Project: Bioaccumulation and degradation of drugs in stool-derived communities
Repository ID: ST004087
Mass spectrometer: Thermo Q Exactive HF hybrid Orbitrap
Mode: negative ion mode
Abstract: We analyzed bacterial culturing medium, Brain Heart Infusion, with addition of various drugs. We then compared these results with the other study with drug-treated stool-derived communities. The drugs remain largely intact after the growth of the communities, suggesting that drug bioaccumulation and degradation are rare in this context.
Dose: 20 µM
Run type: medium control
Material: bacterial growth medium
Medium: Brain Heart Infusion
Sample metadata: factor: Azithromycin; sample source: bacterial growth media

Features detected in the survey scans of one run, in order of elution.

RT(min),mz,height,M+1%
1.76,291.099,9.6e5,-
1.76,411.225,5.7e5,20
1.76,526.227,3.9e5,26
1.76,474.094,3.5e5,-
1.76,540.177,3.3e5,-
1.76,267.060,3.3e5,-
1.76,412.020,2.8e5,-
1.76,174.022,2.1e5,-
1.76,201.034,2.1e5,-
1.76,187.018,2.0e5,-
1.76,404.088,1.7e5,-
1.76,175.024,1.7e5,-
1.76,313.202,1.6e5,-
1.76,167.001,1.4e5,-
1.77,366.015,7.2e5,16
1.77,314.136,2.0e5,-
1.77,290.034,2.0e5,-
1.77,398.103,1.9e5,-
1.77,202.018,1.7e5,-
1.77,407.017,1.3e5,-
1.77,328.188,9.7e5,19
1.77,358.145,3.7e5,-
1.77,252.088,2.0e5,-
1.77,233.154,1.7e5,-
1.77,368.183,1.5e5,-
1.77,373.123,1.4e5,-
1.77,542.201,1.3e5,-
1.77,313.013,1.3e5,-
1.78,290.115,6.2e5,17
1.78,356.122,4.5e5,-
1.78,348.178,4.3e5,-
1.78,362.092,4.2e5,-
1.78,428.143,2.7e5,-
1.78,336.120,2.5e5,-
1.78,453.211,1.8e5,-
1.78,405.116,1.7e5,-
1.78,425.143,1.6e5,-
1.79,75.008,1.1e6,-
1.79,360.178,2.2e5,-
1.79,378.124,1.3e5,-
1.79,369.140,1.3e5,-
1.80,338.110,1.7e5,-
1.80,362.194,1.5e5,-
1.80,146.938,1.2e6,3
1.80,319.078,5.5e5,15
1.80,162.042,3.9e5,-
1.80,141.019,1.4e5,-
1.81,250.057,3.1e5,-
1.81,204.051,2.2e5,-
1.81,114.019,1.7e5,-
1.82,186.113,9.7e5,13
1.82,165.078,6.2e5,8
1.82,294.028,2.5e5,-
1.82,309.101,2.5e5,-
1.82,102.948,2.4e5,-
1.82,280.068,2.3e5,-
1.82,184.074,1.8e5,-
1.82,211.083,1.6e5,-
1.82,282.156,1.5e5,-
1.82,311.098,1.3e5,-
1.82,224.114,5.9e5,-
1.82,350.144,2.1e5,-
1.82,254.125,1.9e5,-
1.82,262.091,1.7e5,-
1.82,312.167,1.5e5,-
1.83,143.045,1.0e6,6
1.83,241.083,4.8e5,11
1.83,169.061,1.8e5,-
1.83,212.104,1.4e5,-
1.84,245.078,5.2e5,9
1.84,263.088,1.3e5,-
1.85,184.061,6.8e5,10
1.85,313.114,3.7e5,-
1.85,197.056,1.9e5,-
1.85,133.023,1.8e5,-
1.85,298.054,1.4e5,-
1.85,255.072,5.8e5,-
1.85,99.044,4.3e5,-
1.85,215.049,3.2e5,-
1.85,245.114,2.6e5,-
1.85,261.088,2.4e5,-
1.85,124.040,2.3e5,-
1.85,174.933,2.3e5,-
1.85,494.201,1.8e5,-
1.85,323.098,1.4e5,-
1.85,191.997,1.3e5,-
1.86,745.358,7.1e5,47
1.86,275.039,3.5e5,-
1.86,154.062,1.5e5,-
1.87,119.034,7.7e5,-
1.87,200.056,3.1e5,-
1.87,216.088,1.9e5,-
1.87,485.262,1.7e5,-
1.87,263.058,1.6e5,-
1.88,229.119,4.2e5,14
1.88,209.104,2.0e5,-
1.88,338.172,1.5e6,23
1.88,601.254,4.5e5,-
1.88,455.168,1.6e5,-
1.88,352.152,1.4e5,-
1.89,519.210,3.9e5,25
1.89,348.133,3.6e5,23
1.90,152.057,1.5e6,-
1.90,191.001,1.2e6,7
1.90,231.044,9.8e5,11
1.90,124.062,8.0e5,-
1.90,164.057,6.9e5,-
1.90,389.157,5.9e5,23
1.90,426.150,5.0e5,23
1.90,389.097,5.0e5,-
1.90,209.049,4.9e5,-
1.90,551.215,3.8e5,33
1.90,375.152,2.8e5,-
1.90,82.953,2.6e5,-
1.90,338.100,2.0e5,-
1.90,376.225,1.7e5,-
1.90,331.022,1.4e5,-
1.90,430.183,1.3e5,-
1.90,600.250,1.5e6,-
1.90,356.256,1.2e6,20
1.90,336.120,1.0e6,14
1.90,588.269,6.0e5,-
1.90,419.113,2.2e5,-
1.90,135.970,1.8e5,-
1.90,514.198,1.6e5,-
1.90,216.051,1.5e5,-
1.90,602.254,1.3e5,-
1.90,625.321,1.3e5,-
1.91,518.226,5.9e5,28
1.91,441.199,3.9e5,-
1.91,566.283,2.6e5,-
1.91,584.367,2.5e5,37
1.91,370.199,1.4e5,-
1.91,232.119,1.3e5,-
1.92,263.081,1.2e6,14
1.92,361.162,1.0e6,20
1.92,116.071,9.1e5,-
1.92,271.145,5.9e5,16
1.92,427.137,5.9e5,-
1.92,132.056,5.2e5,-
1.92,175.024,4.5e5,-
1.92,311.065,4.0e5,-
1.92,327.029,3.1e5,-
1.92,113.806,2.1e5,-
1.92,265.066,2.0e5,-
1.92,271.111,2.0e5,-
1.92,303.120,1.9e5,-
1.92,228.069,1.9e5,-
1.92,228.168,1.9e5,-
1.92,429.251,1.8e5,-
1.92,328.115,1.7e5,-
1.92,351.093,1.5e5,-
1.92,226.145,1.5e5,-
1.92,402.152,1.4e5,-
1.92,396.117,1.3e5,-
1.92,265.019,1.2e6,11
1.92,152.023,7.8e5,-
1.92,228.101,6.9e5,-
1.92,472.194,6.9e5,16
1.92,157.036,6.3e5,-
1.92,172.097,6.2e5,-
1.92,429.145,6.0e5,17
1.92,303.060,4.5e5,-
1.92,353.068,4.2e5,-
1.92,373.034,3.6e5,-
1.92,296.957,3.4e5,-
1.92,108.019,3.1e5,-
1.92,505.268,2.8e5,-
1.92,477.197,2.7e5,26
1.92,113.803,2.6e5,-
1.92,552.199,2.6e5,-
1.92,285.084,2.5e5,-
1.92,385.148,2.5e5,-
1.92,325.081,2.4e5,-
1.92,167.001,2.4e5,-
1.92,214.022,1.9e5,-
1.92,273.109,1.7e5,-
1.92,353.122,1.6e5,-
1.92,737.247,1.5e5,-
1.92,385.125,1.5e5,-
1.92,479.063,1.5e5,-
1.92,180.033,1.4e5,-
1.92,299.016,1.3e5,-
1.92,262.120,1.3e5,-
1.93,152.986,1.2e6,-
1.93,466.149,4.8e5,-
1.93,295.091,2.6e5,-
1.93,404.183,2.0e5,-
1.93,204.070,1.6e5,-
1.93,323.106,1.4e5,-
1.94,416.204,1.7e5,-
1.94,267.010,1.4e5,-
1.95,188.092,6.6e5,11
1.95,293.115,5.0e5,-
1.95,629.237,4.4e5,44
1.95,429.200,4.2e5,-
1.95,425.205,3.5e5,-
1.95,521.226,1.8e5,-
1.95,194.012,1.7e5,-
1.95,428.107,1.4e5,-
1.95,89.024,1.5e6,-
1.95,201.088,1.2e6,9
1.95,200.092,5.5e5,-
1.95,494.179,2.5e5,-
1.95,572.273,2.5e5,-
1.95,315.081,2.2e5,-
1.95,426.236,1.7e5,-
1.95,473.278,1.5e5,-
1.95,209.012,1.3e5,-
1.96,94.980,7.0e5,-
1.96,61.987,6.2e5,-
1.96,323.092,3.6e5,-
1.96,386.157,3.1e5,28
1.96,390.240,2.2e5,-
1.96,602.321,1.7e5,-
1.96,232.083,1.3e5,-
1.96,226.083,1.3e5,-
1.97,154.980,4.1e5,-
1.97,570.351,3.7e5,28
1.97,252.948,2.8e5,-
1.97,124.040,2.8e5,-
1.97,173.072,2.1e5,-
1.97,163.061,1.8e5,-
1.97,181.098,1.8e5,-
1.97,257.089,1.6e5,-
1.97,181.017,1.6e5,-
1.97,285.161,1.4e5,-
1.98,255.072,1.2e6,10
1.98,225.061,1.1e6,10
1.98,101.024,7.1e5,-
1.98,202.072,5.7e5,-
1.98,174.040,4.1e5,-
1.98,311.140,3.9e5,-
1.98,290.071,3.8e5,-
1.98,185.056,2.4e5,-
1.98,271.130,1.6e5,-
1.98,182.068,1.6e5,-
1.98,381.152,1.4e5,-
1.98,313.114,8.9e5,-
1.98,213.034,3.7e5,-
1.98,114.055,2.8e5,-
1.98,439.293,2.4e5,32
1.98,393.098,2.2e5,-
1.98,522.304,2.1e5,30
1.98,189.040,1.4e5,-
1.99,158.045,1.3e6,7
1.99,338.110,8.4e5,14
1.99,219.077,3.9e5,-
1.99,456.233,3.8e5,18
1.99,71.013,3.6e5,-
1.99,477.247,2.8e5,-
1.99,378.217,2.3e5,-
1.99,296.100,2.2e5,-
1.99,143.034,2.1e5,-
1.99,275.059,1.7e5,-
1.99,405.236,1.5e5,-
2.00,241.083,1.1e6,12
2.00,242.052,4.3e5,-
2.00,285.113,4.1e5,-
2.00,250.133,2.6e5,-
2.00,363.129,2.4e5,-
2.00,198.077,2.4e5,-
2.00,275.071,2.3e5,-
2.00,325.152,2.1e5,-
2.00,123.056,1.9e5,-
2.00,62.283,1.8e5,-
2.00,349.061,1.8e5,-
2.00,169.098,1.8e5,-
2.00,62.284,1.8e5,-
2.00,187.018,1.7e5,-
2.00,287.110,1.5e5,-
2.00,312.132,1.5e5,-
2.00,411.189,1.3e5,-
2.00,184.072,9.7e5,-
2.00,298.130,4.8e5,21
2.00,367.105,4.4e5,16
2.00,368.194,4.0e5,-
2.00,493.315,3.8e5,-
2.00,116.928,3.8e5,-
2.00,414.200,3.3e5,-
2.00,275.045,3.1e5,-
2.00,131.034,2.8e5,-
2.00,590.251,2.7e5,-
2.00,530.239,2.4e5,-
2.00,404.171,2.2e5,-
2.00,98.035,2.1e5,-
2.00,157.014,2.0e5,-
2.00,557.258,1.8e5,-
2.00,431.192,1.7e5,-
2.00,464.182,1.7e5,-
2.00,271.145,1.6e5,-
2.00,258.052,1.6e5,-
2.00,399.225,1.5e5,-
2.00,366.109,1.5e5,-
2.01,211.028,3.4e5,-
2.01,411.108,2.9e5,-
2.01,248.023,2.6e5,-
2.01,198.088,2.5e5,-
2.01,388.209,2.3e5,-
2.01,468.247,1.7e5,-
2.01,149.045,1.6e5,-
2.01,810.391,1.3e5,-
2.02,89.024,1.4e6,-
2.02,625.303,5.2e5,24
2.02,299.034,3.0e5,-
2.03,306.157,8.8e5,14
2.03,343.096,3.0e5,-
2.03,357.165,1.5e6,16
2.03,279.148,4.1e5,-
2.03,372.157,3.7e5,28
2.03,60.793,3.7e5,-
2.03,60.792,3.5e5,-
2.03,397.209,3.0e5,19
2.03,458.263,3.0e5,-
2.03,690.384,2.9e5,25
2.03,244.169,2.8e5,-
2.03,306.167,2.5e5,-
2.03,418.256,2.1e5,-
2.03,311.159,2.0e5,-
2.03,199.181,1.8e5,-
2.03,406.235,1.7e5,-
2.03,78.779,1.6e5,-
2.03,281.145,1.4e5,-
2.03,150.055,1.4e5,-
2.04,340.224,1.4e6,19
2.04,316.167,8.1e5,16
2.04,582.315,3.4e5,34
2.04,354.141,3.2e5,-
2.04,195.113,2.5e5,-
2.04,225.052,1.9e5,-
2.04,450.237,1.7e5,-
2.04,289.104,1.6e5,-
2.04,489.272,1.5e5,-
2.04,187.941,1.4e5,-
2.04,78.781,1.3e5,-
2.05,887.469,9.3e5,47
2.05,376.225,6.8e5,39
2.05,346.141,5.0e5,21
2.05,247.039,4.5e5,-
2.05,212.093,2.9e5,-
2.05,399.261,2.4e5,-
2.05,538.362,1.5e5,-
2.05,443.204,1.3e5,-
2.05,283.120,1.3e6,15
2.05,329.126,3.3e5,-
2.05,333.029,1.3e5,-
2.06,216.930,2.8e5,-
2.06,344.097,2.3e5,-
2.06,390.168,2.1e5,-
2.07,226.862,1.2e6,-
2.07,144.909,7.4e5,-
2.07,231.932,6.6e5,-
2.07,192.077,6.5e5,11
2.07,266.115,5.1e5,17
2.07,235.120,4.8e5,-
2.07,246.848,2.4e5,-
2.07,225.865,2.1e5,-
2.07,496.315,1.6e5,-
2.07,143.901,1.5e5,-
2.08,373.069,1.0e6,15
2.08,467.080,7.8e5,22
2.08,322.072,5.3e5,12
2.08,575.204,3.0e5,23
2.08,80.964,2.7e5,-
2.08,268.032,2.0e5,-
2.08,523.124,1.9e5,-
2.08,634.325,8.7e5,36
2.08,267.092,7.9e5,12
2.08,165.076,6.8e5,-
2.08,240.099,5.3e5,-
2.08,412.209,5.0e5,-
2.08,306.157,4.2e5,-
2.08,295.053,3.2e5,-
2.08,211.082,3.0e5,-
2.08,421.137,2.8e5,25
2.08,352.163,2.6e5,-
2.08,364.201,2.5e5,-
2.08,487.187,2.1e5,-
2.08,439.140,2.1e5,-
2.08,215.086,1.8e5,-
2.08,332.114,1.8e5,21
2.08,125.024,1.8e5,-
2.08,313.098,1.4e5,-
2.08,454.217,1.3e5,-
2.09,519.159,9.4e5,25
2.09,116.071,8.1e5,-
2.09,442.218,5.2e5,17
2.09,537.239,3.7e5,25
2.09,143.045,3.6e5,-
2.09,358.083,1.8e5,-
2.09,413.277,1.7e5,-
2.09,145.991,1.7e5,-
2.10,173.056,1.3e6,7
2.10,316.167,1.0e6,18
2.10,113.035,7.2e5,-
2.10,391.149,3.2e5,-
2.10,763.373,1.8e5,42
2.10,588.308,1.5e5,-
2.10,191.001,1.4e5,-
2.10,509.237,3.9e5,26
